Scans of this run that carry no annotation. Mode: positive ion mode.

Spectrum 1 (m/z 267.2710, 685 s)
136.0625 : 1000;
137.0650 : 139;
110.0714 : 102;
181.0632 : 74;
204.9521 : 74;
95.0882 : 65;
93.0459 : 62;
119.9028 : 59;
137.0403 : 53

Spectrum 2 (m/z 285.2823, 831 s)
152.0557 : 1000;
135.0303 : 212;
110.0714 : 103;
136.0630 : 99;
110.0359 : 87;
153.0599 : 87;
136.0823 : 83;
206.1351 : 83;
167.0781 : 74;
126.0868 : 67;
133.9705 : 67;
137.0676 : 67;
124.0421 : 64;
125.0473 : 64;
157.1026 : 64;
239.0427 : 64;
120.0509 : 61;
132.1060 : 61;
158.9824 : 61;
182.0331 : 61;
190.0975 : 61;
207.0497 : 61;
112.0871 : 54

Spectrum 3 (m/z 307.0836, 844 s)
152.0565 : 1000;
136.0617 : 866;
135.0302 : 131;
97.0286 : 94;
153.0580 : 84;
98.0305 : 72;
129.1058 : 51;
137.0648 : 45;
112.0852 : 41

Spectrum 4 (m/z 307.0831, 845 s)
152.0566 : 1000;
136.0621 : 726;
135.0296 : 117;
97.0294 : 93;
153.0596 : 74;
137.0654 : 66;
250.0909 : 50

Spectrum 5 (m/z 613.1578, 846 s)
136.0612 : 1000;
462.1044 : 504;
97.0275 : 344;
348.0749 : 189;
152.0542 : 172;
462.1504 : 172;
268.1037 : 156;
250.0885 : 147;
309.0400 : 139;
349.0779 : 134;
181.0539 : 126;
137.0616 : 122;
463.1048 : 113;
415.1424 : 109;
252.0939 : 101;
330.0620 : 101;
422.0296 : 101;
120.0835 : 97;
182.0490 : 97;
350.9900 : 92;
253.0795 : 88;
391.0447 : 88;
163.0402 : 84;
474.1491 : 84;
477.0370 : 84;
521.1182 : 84;
522.1899 : 84;
135.0867 : 80

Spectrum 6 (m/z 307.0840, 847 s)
152.0560 : 1000;
136.0618 : 710;
135.0308 : 215;
153.0602 : 112;
97.0293 : 81;
119.0341 : 70;
129.1009 : 51;
110.0331 : 49;
144.0638 : 47;
134.0431 : 41

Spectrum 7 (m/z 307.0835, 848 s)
152.0569 : 1000;
136.0624 : 837;
135.0300 : 267;
97.0260 : 181;
119.0409 : 141;
153.0581 : 119;
137.0560 : 108;
98.0326 : 90;
126.0878 : 90;
218.1528 : 90;
162.0261 : 87;
112.0748 : 83;
158.1211 : 83;
185.0907 : 83;
234.1113 : 83;
129.1068 : 79;
169.1328 : 79;
169.9484 : 79;
181.1114 : 79;
192.0338 : 79;
202.1215 : 79;
244.1562 : 79;
255.1230 : 79;
114.0346 : 76;
250.0888 : 76;
261.0227 : 76;
274.0703 : 76;
299.2011 : 76

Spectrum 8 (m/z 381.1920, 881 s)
114.0916 : 1000;
128.1058 : 317;
118.0867 : 216;
110.0695 : 205;
261.1439 : 155;
98.0590 : 147;
216.1240 : 140;
297.1492 : 140;
116.0682 : 133;
136.0815 : 133;
129.1041 : 130;
150.0954 : 122;
120.0665 : 112;
148.0611 : 112;
243.1314 : 112;
175.0915 : 104;
214.0781 : 104;
152.0757 : 97;
156.0769 : 97;
170.0340 : 97;
183.0728 : 97;
248.1462 : 97;
177.9649 : 94;
182.0429 : 94;
215.1411 : 94;
222.1193 : 94;
132.0466 : 90;
183.1616 : 90

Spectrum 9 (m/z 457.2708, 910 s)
245.1132 : 1000;
213.1247 : 234;
229.1548 : 211;
185.1645 : 189;
246.1165 : 177;
110.0704 : 147;
183.1491 : 147;
263.1083 : 147;
213.1597 : 136;
129.0991 : 132;
120.0813 : 125;
197.0952 : 125;
374.6507 : 121;
227.1055 : 117;
209.1002 : 102;
184.1476 : 94;
187.1335 : 94;
133.0354 : 91;
428.1749 : 91;
116.0670 : 87;
231.0061 : 87;
242.1490 : 87;
258.1010 : 87;
258.1936 : 87;
274.1227 : 87;
352.1084 : 87;
107.0487 : 83;
150.0579 : 83

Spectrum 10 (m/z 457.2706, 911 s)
245.1138 : 1000;
136.0770 : 123;
185.1647 : 116;
141.1016 : 103;
230.0759 : 100;
148.0570 : 94;
185.0556 : 94;
358.1905 : 94;
181.1168 : 90;
214.1246 : 87;
229.1522 : 87;
143.0443 : 84;
156.0730 : 84;
97.0253 : 81;
155.1102 : 81;
193.1238 : 81;
296.1309 : 81;
400.1967 : 81;
156.1049 : 77;
187.1470 : 77;
192.0339 : 77;
199.1129 : 77;
268.0372 : 77;
295.1770 : 77;
195.1351 : 74;
198.1353 : 74;
200.1105 : 74;
278.1574 : 74

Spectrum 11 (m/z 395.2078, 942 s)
128.1058 : 1000;
230.1441 : 195;
162.0725 : 193;
276.1520 : 107;
225.1649 : 102;
393.2061 : 99;
129.1077 : 96;
110.0681 : 94;
229.1490 : 91;
98.0972 : 89;
197.1031 : 89;
127.0380 : 81;
231.1358 : 76;
100.1163 : 74;
198.1037 : 69;
158.1206 : 66;
184.1364 : 66;
217.0170 : 66;
248.1484 : 66;
244.0901 : 63;
115.0365 : 61;
159.0947 : 61;
169.0702 : 61;
169.1012 : 61;
170.1345 : 61;
171.0642 : 61;
209.1342 : 61;
215.0984 : 61

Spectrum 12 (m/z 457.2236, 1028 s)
128.1073 : 1000;
337.1766 : 189;
182.0804 : 186;
230.1396 : 155;
165.0523 : 125;
129.1098 : 122;
136.0741 : 122;
291.1667 : 118;
373.1799 : 108;
229.1165 : 95;
102.0539 : 84;
147.1158 : 84;
183.1160 : 84;
185.1585 : 84;
185.1775 : 84;
246.1209 : 84;
156.0752 : 81;
166.0547 : 81;
201.1223 : 81;
277.1604 : 81;
355.0854 : 81;
164.1080 : 78;
219.0615 : 78;
270.1935 : 78;
339.1383 : 78;
115.0925 : 74;
143.0825 : 74;
161.9345 : 74

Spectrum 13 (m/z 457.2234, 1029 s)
128.1064 : 1000;
230.1409 : 325;
229.1529 : 181;
337.1700 : 173;
133.0860 : 141;
245.1177 : 134;
231.1496 : 123;
212.1016 : 119;
213.1279 : 116;
159.0764 : 112;
246.1285 : 108;
165.1102 : 105;
100.1133 : 97;
280.0643 : 90;
214.1335 : 87;
259.1144 : 87;
115.0476 : 83;
215.1356 : 83;
237.0933 : 83;
262.1061 : 83;
165.0463 : 79;
190.0990 : 79;
199.1863 : 79;
303.1420 : 79;
313.2437 : 79;
426.2235 : 79;
434.3654 : 79;
165.0846 : 76

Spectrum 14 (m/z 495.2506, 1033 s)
259.1158 : 1000;
260.1193 : 212;
227.1750 : 178;
120.0785 : 143;
215.1327 : 127;
128.1058 : 116;
158.0937 : 112;
184.0400 : 104;
460.1315 : 104;
169.1045 : 93;
187.1416 : 93;
153.1035 : 89;
319.1519 : 89;
240.1679 : 85;
275.1084 : 85;
299.1601 : 85;
309.1503 : 85;
359.1433 : 85;
197.1277 : 81;
231.1502 : 81;
253.0851 : 81;
115.0562 : 77;
116.0351 : 77;
171.0831 : 77;
228.1474 : 77;
243.1353 : 77;
254.1523 : 77;
313.1839 : 77

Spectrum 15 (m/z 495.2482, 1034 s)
259.1145 : 1000;
129.1026 : 113;
219.1320 : 113;
261.1225 : 94;
227.1053 : 88;
434.8669 : 88;
131.1206 : 85;
231.1696 : 79;
277.1184 : 79;
159.0978 : 76;
230.1572 : 76;
257.0929 : 76;
187.0926 : 73;
184.1290 : 67;
187.1198 : 67;
221.1332 : 67;
252.1875 : 67;
290.1190 : 67;
306.0709 : 67;
106.0473 : 64;
128.1078 : 64;
136.0731 : 64;
144.0950 : 64;
161.0727 : 64;
183.1519 : 64;
185.0881 : 64;
199.1414 : 64;
205.1055 : 64

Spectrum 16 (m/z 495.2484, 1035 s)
259.1138 : 1000;
260.1208 : 168;
261.1131 : 105;
128.1044 : 89;
316.1713 : 73;
331.6621 : 70;
451.2643 : 70;
195.1129 : 65;
326.0658 : 65;
341.1402 : 65;
127.0923 : 62;
260.0905 : 62;
334.1254 : 62;
129.1012 : 59;
191.0981 : 59;
207.1127 : 59;
248.1462 : 59;
263.1344 : 59;
270.9291 : 59;
281.1400 : 59;
310.0773 : 59;
407.1318 : 59;
433.1725 : 59;
110.0714 : 57;
129.1201 : 57;
155.1177 : 57;
213.1220 : 57;
344.1473 : 57

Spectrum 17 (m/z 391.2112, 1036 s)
112.0758 : 1000;
232.1157 : 373;
355.1830 : 271;
214.1066 : 150;
152.1427 : 146;
113.0788 : 142;
229.1599 : 130;
271.1621 : 130;
147.0455 : 121;
144.1043 : 117;
149.0255 : 117;
161.1078 : 105;
110.0400 : 101;
128.1119 : 101;
154.0832 : 101;
178.0857 : 97;
244.0534 : 97;
305.1353 : 97;
183.1064 : 93;
211.1206 : 93;
124.0818 : 89;
210.1654 : 89;
311.0966 : 89;
367.0432 : 89;
98.9797 : 85;
142.0612 : 85;
158.0609 : 85;
224.0945 : 85

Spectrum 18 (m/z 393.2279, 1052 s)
128.1069 : 1000;
230.1357 : 239;
129.1075 : 180;
164.1069 : 109;
227.1770 : 79;
231.1714 : 73;
212.1281 : 62;
309.1831 : 62;
185.1626 : 59;
248.1503 : 56;
112.0746 : 51;
127.0378 : 51;
166.1337 : 47;
310.1874 : 47;
355.1795 : 47;
160.0977 : 43;
224.0947 : 43;
231.1419 : 43

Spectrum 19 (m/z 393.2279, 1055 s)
128.1059 : 1000;
230.1370 : 236;
212.1276 : 188;
129.1106 : 182;
231.1713 : 182;
149.0246 : 174;
136.0730 : 117;
166.1310 : 105;
181.0711 : 91;
263.1753 : 85;
98.1014 : 80;
153.0787 : 77;
243.0884 : 77;
130.0857 : 74;
120.0854 : 68;
260.1431 : 68;
288.2122 : 68;
124.1217 : 66;
193.1153 : 66;
232.1620 : 66;
323.6572 : 66;
105.0340 : 63;
109.0349 : 63;
166.0464 : 63;
166.0868 : 63;
189.0393 : 63;
305.1598 : 63;
318.1469 : 63

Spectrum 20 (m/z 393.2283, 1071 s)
114.0914 : 1000;
128.1076 : 881;
216.1219 : 203;
230.1386 : 145;
273.1831 : 132;
160.0956 : 113;
198.1136 : 110;
309.1786 : 105;
182.1184 : 104;
227.1751 : 102;
132.1031 : 99;
129.1118 : 95;
156.0672 : 95;
174.1120 : 85;
150.0919 : 82;
127.0415 : 75;
185.1637 : 75;
231.1713 : 65;
115.0940 : 62;
231.1414 : 61;
196.1302 : 57;
146.1186 : 55;
194.1187 : 50;
212.1299 : 47;
214.0883 : 47;
112.1149 : 46;
217.1225 : 45;
226.1098 : 45

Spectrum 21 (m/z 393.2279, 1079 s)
114.0919 : 1000;
128.1079 : 484;
174.1122 : 364;
216.1203 : 244;
180.1043 : 151;
150.0901 : 136;
198.1174 : 112;
227.1796 : 105;
164.0440 : 101;
202.0846 : 97;
150.0729 : 93;
227.1065 : 93;
112.1128 : 89;
140.0684 : 89;
165.1180 : 89;
177.0934 : 89;
241.9711 : 89;
312.1540 : 89;
337.1384 : 89;
150.0242 : 85;
164.1100 : 85;
175.1145 : 85;
186.1092 : 85;
210.1136 : 85;
271.1979 : 85;
293.2061 : 85;
111.1003 : 81;
115.0938 : 81

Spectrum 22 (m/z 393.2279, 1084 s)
114.0913 : 1000;
216.1231 : 262;
198.1166 : 180;
227.1761 : 126;
150.0919 : 106;
115.0930 : 98;
132.1039 : 89;
156.1033 : 78;
174.1166 : 76;
127.0395 : 72;
151.0901 : 69;
231.1710 : 69;
109.0287 : 59;
102.0598 : 56;
128.1075 : 56;
239.0628 : 56;
212.1335 : 54;
123.0806 : 52;
126.0534 : 50;
139.0980 : 50;
164.1064 : 50;
275.1246 : 50;
310.1879 : 50;
117.0524 : 48;
118.0474 : 48;
232.0925 : 48;
120.0770 : 46;
121.0814 : 46

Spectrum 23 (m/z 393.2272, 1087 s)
114.0924 : 1000;
216.1217 : 344;
150.0918 : 255;
174.1130 : 200;
132.1020 : 164;
115.0947 : 137;
198.1116 : 130;
273.1848 : 123;
210.1101 : 113;
309.1813 : 111;
180.1027 : 99;
182.1167 : 87;
182.0872 : 67;
186.1694 : 67;
122.0595 : 63;
251.1597 : 63;
156.1030 : 60;
201.1210 : 60;
269.0772 : 60;
313.1563 : 60;
96.0848 : 58;
124.0712 : 58;
128.0651 : 58;
168.0979 : 58;
109.0975 : 55;
181.1814 : 55;
217.1205 : 55;
227.1712 : 55

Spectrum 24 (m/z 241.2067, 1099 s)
123.1166 : 1000;
140.1444 : 281;
124.1208 : 181;
141.1441 : 133;
185.1171 : 88;
95.0840 : 86;
203.1264 : 86;
96.0895 : 78;
121.0983 : 62;
139.1136 : 57;
184.1301 : 57;
171.1404 : 55;
162.1016 : 51;
207.8719 : 49;
150.0899 : 47;
93.0701 : 45;
113.0601 : 45;
125.0697 : 45;
122.0098 : 43;
192.0396 : 43;
207.0757 : 43;
229.1728 : 43;
104.1110 : 41

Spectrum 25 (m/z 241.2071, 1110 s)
123.1169 : 1000;
140.1435 : 285;
95.0851 : 91;
124.1196 : 84;
185.1179 : 67;
203.1255 : 44

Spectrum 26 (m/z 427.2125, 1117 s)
114.0907 : 1000;
115.0931 : 211;
162.0930 : 211;
208.0987 : 168;
343.1731 : 158;
150.0897 : 145;
216.1244 : 128;
309.1817 : 128;
166.0853 : 109;
265.1499 : 109;
344.1771 : 105;
127.0432 : 86;
128.1122 : 76;
197.1123 : 76;
218.1031 : 76;
163.0929 : 72;
190.9966 : 72;
209.0978 : 72;
97.0273 : 69;
289.1406 : 69;
305.1325 : 69;
112.1001 : 66;
131.0865 : 66;
182.1137 : 66;
225.9961 : 66;
241.1211 : 66;
255.0312 : 66;
292.1378 : 66

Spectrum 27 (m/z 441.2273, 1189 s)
128.1078 : 1000;
230.1411 : 245;
208.0994 : 207;
129.1097 : 140;
357.1844 : 137;
167.0910 : 93;
321.1859 : 80;
166.0838 : 78;
276.0918 : 65;
247.1843 : 62;
170.1506 : 59;
233.1782 : 59;
163.0923 : 57;
366.1062 : 57;
391.1826 : 57;
198.0344 : 54;
231.1423 : 54;
272.8898 : 54;
303.1902 : 54;
359.1881 : 54;
86.0939 : 52;
120.0799 : 52;
158.0861 : 52;
183.1831 : 52;
212.1361 : 52;
216.1398 : 52;
228.1021 : 52;
323.0139 : 52

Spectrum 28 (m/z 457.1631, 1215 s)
457.1595 : 1000;
339.1364 : 150;
365.1129 : 106;
440.1406 : 76;
166.0902 : 74;
340.1423 : 74;
362.8343 : 65;
338.0515 : 63;
303.1697 : 57;
179.1740 : 55;
380.1404 : 55;
205.0604 : 52;
237.0566 : 52;
283.1475 : 52;
383.1116 : 41

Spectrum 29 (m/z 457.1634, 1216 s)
457.1608 : 1000;
365.1133 : 117;
383.1274 : 112;
440.1667 : 76;
267.0720 : 70;
121.1059 : 55;
366.1112 : 50;
230.0591 : 48;
339.1310 : 45;
315.1901 : 41;
175.0859 : 38;
193.1106 : 36;
114.0966 : 34;
179.0494 : 34;
216.0558 : 34;
217.0946 : 34;
455.2315 : 33;
301.1361 : 29

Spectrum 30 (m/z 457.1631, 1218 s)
457.1592 : 1000;
365.1023 : 153;
167.0838 : 90;
115.0394 : 83;
137.0308 : 83;
270.2464 : 80;
184.1295 : 77;
310.1763 : 77;
279.1440 : 73;
296.1112 : 73;
184.0470 : 70;
203.0556 : 70;
322.1414 : 70;
341.1450 : 70;
196.1202 : 67;
383.1206 : 67;
396.1588 : 67;
438.2208 : 67;
156.0110 : 63;
247.1144 : 63;
350.0682 : 63;
440.1125 : 63;
336.2522 : 47

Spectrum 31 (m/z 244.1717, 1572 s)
159.0679 : 1000;
244.1691 : 944;
184.0747 : 536;
172.0760 : 210;
160.0728 : 207;
173.0832 : 169;
168.0823 : 115;
185.0826 : 109;
242.1528 : 104;
196.0756 : 65;
126.0480 : 62;
174.0823 : 62;
188.0625 : 62;
161.0832 : 59;
145.0573 : 56;
200.1085 : 56

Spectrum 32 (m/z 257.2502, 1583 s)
159.0678 : 1000;
186.0910 : 389;
172.0755 : 279;
162.0545 : 206;
175.0642 : 93;
144.0443 : 71;
158.0601 : 62;
214.1224 : 48;
200.1076 : 45;
120.0436 : 44;
173.0831 : 41

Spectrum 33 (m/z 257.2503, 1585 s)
159.0682 : 1000;
186.0919 : 313;
172.0752 : 236;
162.0553 : 210;
158.0601 : 79;
175.0609 : 73;
144.0437 : 62;
130.0653 : 53

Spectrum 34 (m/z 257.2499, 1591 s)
159.0684 : 1000;
172.0741 : 444;
186.0914 : 440;
162.0552 : 418;
158.0600 : 146;
175.0628 : 128;
144.0443 : 86;
214.1270 : 56;
116.0487 : 55;
228.1400 : 47;
173.0863 : 46;
130.0655 : 44

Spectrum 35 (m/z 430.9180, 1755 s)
311.2943 : 1000;
312.2986 : 473;
263.9743 : 105;
429.2767 : 95;
158.9651 : 80;
175.0963 : 76;
120.0948 : 73;
216.1550 : 69

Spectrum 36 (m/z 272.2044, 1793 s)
272.2014 : 1000;
159.0684 : 406;
172.0762 : 191;
184.0755 : 151;
185.0829 : 117;
270.1850 : 63;
186.0891 : 62;
160.0725 : 59;
173.0810 : 51;
168.0792 : 23

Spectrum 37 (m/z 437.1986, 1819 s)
437.1924 : 1000;
339.2994 : 73;
183.0729 : 63;
303.1163 : 53

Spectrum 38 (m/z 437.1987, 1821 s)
437.1933 : 1000;
303.1224 : 140;
180.9514 : 49;
280.0018 : 49;
290.1808 : 49;
138.9812 : 47;
272.2669 : 47;
315.6704 : 47

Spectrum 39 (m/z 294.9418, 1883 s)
159.0676 : 1000;
172.0756 : 531;
173.0815 : 366;
186.0947 : 223;
160.0784 : 135;
162.0536 : 132;
199.1034 : 97;
210.9999 : 76;
145.0563 : 73;
132.0765 : 70;
213.1157 : 70;
144.0761 : 65;
130.0664 : 59;
111.0438 : 56;
119.9531 : 56;
158.0629 : 56;
228.1371 : 56;
200.1068 : 53;
214.1208 : 53;
256.1792 : 53;
198.0893 : 47;
117.9588 : 41

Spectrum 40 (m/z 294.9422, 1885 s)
159.0672 : 1000;
172.0755 : 749;
173.0831 : 309;
186.0900 : 148;
185.0803 : 136;
158.0667 : 108;
160.0747 : 85;
214.1215 : 75;
200.1059 : 73;
130.0620 : 70;
158.9695 : 70;
115.9630 : 68;
118.0682 : 68;
198.0878 : 63;
256.1696 : 55;
117.9580 : 53;
136.0108 : 50;
168.0768 : 50;
174.8990 : 50;
144.0476 : 48;
145.0463 : 48;
182.0966 : 48;
212.1033 : 45;
228.1367 : 45;
242.1527 : 43

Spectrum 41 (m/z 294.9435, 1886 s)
159.0680 : 1000;
172.0765 : 709;
173.0831 : 226;
186.0932 : 140;
158.0598 : 100;
199.0992 : 77;
160.0758 : 66;
198.0934 : 58;
184.0724 : 57;
200.1072 : 53

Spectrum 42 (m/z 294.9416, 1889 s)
172.0756 : 1000;
159.0682 : 762;
160.0739 : 175;
186.0891 : 151;
173.0820 : 130;
228.1356 : 72;
184.0797 : 67;
95.0883 : 61;
128.0943 : 56;
202.9222 : 54;
198.0940 : 52;
149.1390 : 47;
158.0585 : 45;
199.0912 : 45;
200.1053 : 45;
212.1087 : 45;
214.1162 : 45;
242.1502 : 45;
116.9537 : 43

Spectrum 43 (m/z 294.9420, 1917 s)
172.0753 : 1000;
159.0683 : 571;
210.0909 : 183;
199.1024 : 180;
146.0568 : 152;
160.0776 : 142;
184.0714 : 135;
173.0812 : 121;
186.0896 : 121;
145.0492 : 118;
200.1053 : 104;
176.0658 : 93;
130.0679 : 86;
183.0667 : 80;
225.1155 : 76;
256.1726 : 76;
158.9654 : 73;
212.1051 : 73;
113.0919 : 69;
211.0979 : 69;
122.0968 : 66;
200.2009 : 66;
158.0602 : 62;
198.0895 : 59;
214.1308 : 48

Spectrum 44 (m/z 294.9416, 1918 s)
159.0682 : 1000;
172.0754 : 997;
183.0642 : 194;
173.0836 : 143;
200.1068 : 121;
211.0934 : 115;
160.0753 : 107;
184.0788 : 96;
158.0586 : 93;
225.1119 : 93;
224.1070 : 81;
117.0890 : 76;
117.9599 : 76;
198.0909 : 76;
199.0993 : 76;
146.0585 : 59;
161.1307 : 59;
186.0891 : 59;
172.0284 : 56;
226.1274 : 56;
45.9897 : 53;
115.9622 : 53;
144.0830 : 53;
158.9649 : 53;
234.1204 : 53;
239.1304 : 53;
277.0078 : 53;
185.0822 : 51

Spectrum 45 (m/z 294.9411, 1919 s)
172.0759 : 1000;
159.0678 : 638;
210.0925 : 279;
173.0840 : 199;
184.0765 : 155;
185.0822 : 152;
196.0734 : 141;
211.0963 : 138;
146.0614 : 119;
160.0768 : 110;
186.0899 : 91;
176.0762 : 80;
183.0661 : 80;
171.9400 : 64;
130.0301 : 61;
158.0628 : 61;
198.0908 : 61;
160.0449 : 58;
224.1140 : 55;
242.1598 : 55;
117.9601 : 52;
197.0824 : 52;
115.9615 : 47;
200.1080 : 47;
226.1205 : 44;
212.0988 : 41

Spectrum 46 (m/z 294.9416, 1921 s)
159.0681 : 1000;
172.0762 : 558;
198.0881 : 286;
184.0768 : 230;
173.0846 : 223;
186.0970 : 141;
158.0541 : 120;
183.0670 : 113;
199.0913 : 95;
160.0730 : 88;
262.9997 : 88;
116.0075 : 85;
228.1359 : 78;
280.1969 : 78;
182.0953 : 74;
118.0034 : 71;
146.0617 : 71;
177.0462 : 71;
225.0351 : 71;
200.1018 : 67;
227.1249 : 67;
210.0902 : 64;
211.1000 : 64;
225.1171 : 64;
115.9640 : 60

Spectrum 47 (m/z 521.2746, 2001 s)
351.1390 : 1000;
379.1703 : 483;
352.1419 : 187;
149.0162 : 178;
184.0712 : 128;
380.1731 : 106;
205.0836 : 87;
104.0850 : 78;
216.0620 : 78;
351.2155 : 72;
521.2776 : 72;
233.1114 : 69;
379.0919 : 62;
177.1629 : 59;
382.1954 : 59;
206.0801 : 47

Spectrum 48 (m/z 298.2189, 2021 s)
298.2181 : 1000;
185.0818 : 694;
184.0749 : 388;
186.0909 : 336;
159.0675 : 221;
172.0772 : 189;
168.0796 : 112;
199.0986 : 95;
198.0885 : 75;
160.0701 : 60;
270.9623 : 57;
267.0034 : 55;
173.0805 : 52;
213.1195 : 50;
174.1057 : 47;
187.0970 : 47

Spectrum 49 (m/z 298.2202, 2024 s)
298.2172 : 1000;
185.0838 : 702;
184.0766 : 394;
159.0700 : 334;
186.0892 : 184;
172.0763 : 89;
168.0846 : 83;
198.0916 : 78;
95.0847 : 57;
160.0796 : 57;
187.0933 : 57;
173.0812 : 53;
199.0999 : 50;
172.1961 : 36;
91.0509 : 30;
145.0567 : 30;
188.0928 : 30;
212.1072 : 30;
221.1064 : 30;
223.0888 : 30

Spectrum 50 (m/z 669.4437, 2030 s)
359.2815 : 1000;
204.0878 : 740;
171.1366 : 580;
366.1335 : 540;
239.0948 : 470;
168.0644 : 460;
189.1482 : 460;
360.2825 : 380;
294.1318 : 370;
129.0520 : 330;
367.1567 : 300;
310.1375 : 280;
275.1212 : 260;
629.5498 : 260;
139.0659 : 250;
164.0977 : 250;
191.1673 : 250;
276.1172 : 250;
465.2175 : 250;
109.0975 : 240;
293.1263 : 230;
142.1684 : 220;
298.2258 : 220;
126.0524 : 200;
153.1308 : 200;
186.0753 : 200;
381.2647 : 200;
96.0428 : 190

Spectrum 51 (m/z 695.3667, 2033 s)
525.2297 : 1000;
526.2375 : 360;
695.3652 : 357;
385.2267 : 73;
158.9618 : 70;
267.0526 : 67;
279.2206 : 64;
305.9084 : 64;
313.2764 : 64;
527.2241 : 64;
374.1638 : 61;
402.6841 : 61;
475.1779 : 61;
544.2626 : 61;
288.9236 : 57;
525.3713 : 45

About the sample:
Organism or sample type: Pseudomonas aeruginosa
MS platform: maXis
Preparation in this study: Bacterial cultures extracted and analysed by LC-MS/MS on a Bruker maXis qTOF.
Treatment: phenazine-1-carboxylic acid
Strain: PAO1 phzF2 transposon mutant
Genotype: phzF2 transposon insertion mutant
Title: Paeruginosa PAO1 - PhzF2 metabolomics
